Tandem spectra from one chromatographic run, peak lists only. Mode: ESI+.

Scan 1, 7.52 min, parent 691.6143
102.0664 46
124.0801 44
133.0855 100
144.0770 22
146.0933 35
155.0983 32
177.1126 67
188.1036 22
199.1252 24
221.1384 32

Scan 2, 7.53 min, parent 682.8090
102.0664 37
124.0803 38
133.0853 100
144.0763 23
146.0933 35
155.0990 27
166.0897 24
177.1123 61
188.1029 22
221.1387 39

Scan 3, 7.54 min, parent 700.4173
102.0662 35
124.0800 37
133.0856 100
146.0932 36
155.0988 28
166.0905 30
177.1122 73
188.1036 22
199.1262 21
221.1379 30

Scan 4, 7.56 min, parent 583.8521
102.0663 49
124.0801 56
133.0855 100
146.0933 36
155.0991 29
168.1073 21
177.1122 61
199.1256 24
221.1387 26
299.1646 35

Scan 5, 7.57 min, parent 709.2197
102.0665 31
124.0801 35
133.0856 100
144.0769 19
146.0934 34
155.0990 25
166.0902 20
177.1122 64
188.1031 24
221.1390 33

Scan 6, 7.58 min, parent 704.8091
102.0663 34
124.0803 36
133.0853 100
146.0935 31
155.0989 30
166.0895 25
177.1124 64
199.1247 23
221.1383 32
427.2790 35

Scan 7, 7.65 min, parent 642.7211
102.0662 47
124.0799 48
133.0855 100
144.0766 17
146.0931 36
155.0987 23
168.1069 18
177.1124 57
199.1250 23
221.1385 25

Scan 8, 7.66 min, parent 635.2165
102.0665 45
124.0800 63
133.0854 100
146.0932 46
155.0989 36
168.1070 24
177.1123 61
199.1257 25
221.1385 29
337.0695 60

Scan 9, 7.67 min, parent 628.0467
102.0662 20
124.0802 25
133.0856 44
146.0934 19
155.0991 13
166.0899 11
177.1124 26
221.1398 10
299.1657 100
300.1682 14

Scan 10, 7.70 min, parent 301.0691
128.0619 41
157.0645 57
184.0520 83
212.0475 81
239.1071 100
240.0423 65
240.2331 26
286.0481 37
299.1675 23
301.0701 58

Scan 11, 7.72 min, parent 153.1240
95.0825 27
99.0538 20
103.0537 41
105.0425 19
107.0847 38
111.0787 25
115.0541 36
118.9654 20
128.0615 100
129.0680 38

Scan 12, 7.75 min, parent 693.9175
102.0666 70
124.0799 66
133.0854 100
144.0767 29
146.0930 31
166.0912 31
177.1116 38
221.1387 19
342.2651 19
403.2801 31

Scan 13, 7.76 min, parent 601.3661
102.0665 91
117.0897 13
124.0802 63
133.0854 100
135.0918 12
144.0771 18
146.0939 26
155.0986 21
166.0900 16
177.1125 35

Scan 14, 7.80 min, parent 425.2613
159.0443 30
215.1084 42
232.1348 41
250.1448 56
277.2142 85
278.2162 30
302.2460 100
303.2326 37
320.2558 86
425.2603 29

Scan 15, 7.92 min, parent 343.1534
97.1004 13
105.0321 13
114.0530 29
134.9543 18
268.0664 11
280.2617 13
295.0607 100
296.0687 23
296.2555 10
343.1573 24

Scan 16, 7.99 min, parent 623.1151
102.0666 85
117.0899 18
124.0798 65
133.0854 100
144.0762 15
146.0930 29
155.0988 18
168.1066 13
177.1123 37
323.0531 24

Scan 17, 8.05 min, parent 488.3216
102.0665 100
124.0807 49
133.0852 43
135.0919 24
144.0732 11
146.0949 22
155.0994 25
157.0656 10
177.1087 17
185.1273 16

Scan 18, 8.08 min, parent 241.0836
105.0690 100
115.0522 25
117.0684 56
120.0801 24
129.0679 14
131.0831 25
152.0617 30
153.0684 17
154.0726 16
167.0840 20

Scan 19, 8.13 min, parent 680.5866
102.0665 73
117.0905 14
124.0797 60
133.0852 100
144.0763 26
146.0934 35
155.0985 18
166.0896 24
177.1120 41
221.1385 13

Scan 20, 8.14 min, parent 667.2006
102.0660 64
124.0797 63
133.0853 100
144.0763 17
146.0932 27
155.0988 18
166.0902 17
177.1125 46
188.1031 12
221.1391 12

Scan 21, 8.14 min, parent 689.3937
102.0665 62
117.0895 12
124.0799 52
133.0852 100
144.0766 20
146.0928 31
155.0986 14
166.0902 17
177.1120 33
221.1379 11

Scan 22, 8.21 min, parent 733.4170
102.0663 51
117.0903 21
124.0799 65
133.0854 100
144.0759 18
146.0936 21
168.1077 26
177.1124 47
315.1607 24
444.1642 29

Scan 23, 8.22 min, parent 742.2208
102.0663 50
117.0899 23
124.0799 53
133.0856 100
144.0770 19
146.0932 23
155.0988 18
166.0894 21
177.1121 34
188.1022 17

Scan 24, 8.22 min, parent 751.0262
102.0664 71
117.0904 24
124.0801 54
133.0851 100
144.0765 38
146.0939 40
155.0982 27
166.0903 24
177.1125 49
188.1033 24

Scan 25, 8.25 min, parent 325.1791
105.0689 1
115.0543 2
117.0690 18
118.0720 2
120.0803 6
125.0595 2
152.9462 2
261.1825 4
310.1602 3
325.1813 100

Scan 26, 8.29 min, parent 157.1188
105.0432 12
115.0533 92
127.0532 42
128.0612 100
129.0682 36
152.0615 37
153.0691 68
154.0764 42
155.0603 44
155.0856 52

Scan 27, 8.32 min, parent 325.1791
103.0527 2
117.0690 18
118.0725 3
120.0803 33
121.0835 3
129.0684 3
166.0864 10
261.1816 3
310.1555 3
325.1812 100

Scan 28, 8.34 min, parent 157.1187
115.0531 66
116.0577 13
127.0534 34
128.0617 100
129.0684 35
152.0616 35
153.0690 69
154.0763 23
155.0601 53
155.0846 42

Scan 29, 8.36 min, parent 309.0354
105.0696 21
115.0527 13
136.9748 17
143.0846 22
155.0861 40
173.0431 29
210.0939 18
219.0311 12
270.1501 100
271.1515 17

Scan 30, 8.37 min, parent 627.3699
102.0664 82
117.0901 14
124.0799 67
133.0854 100
144.0763 16
146.0933 32
155.0861 20
166.0906 13
177.1124 36
183.0806 23

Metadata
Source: Photorhabdus or Xenorhabdus
Mass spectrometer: impact
Preparation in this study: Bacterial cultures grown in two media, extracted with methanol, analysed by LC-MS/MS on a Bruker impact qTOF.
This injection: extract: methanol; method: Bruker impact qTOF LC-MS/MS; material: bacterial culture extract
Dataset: PhotoXeno Thai screen
Accession: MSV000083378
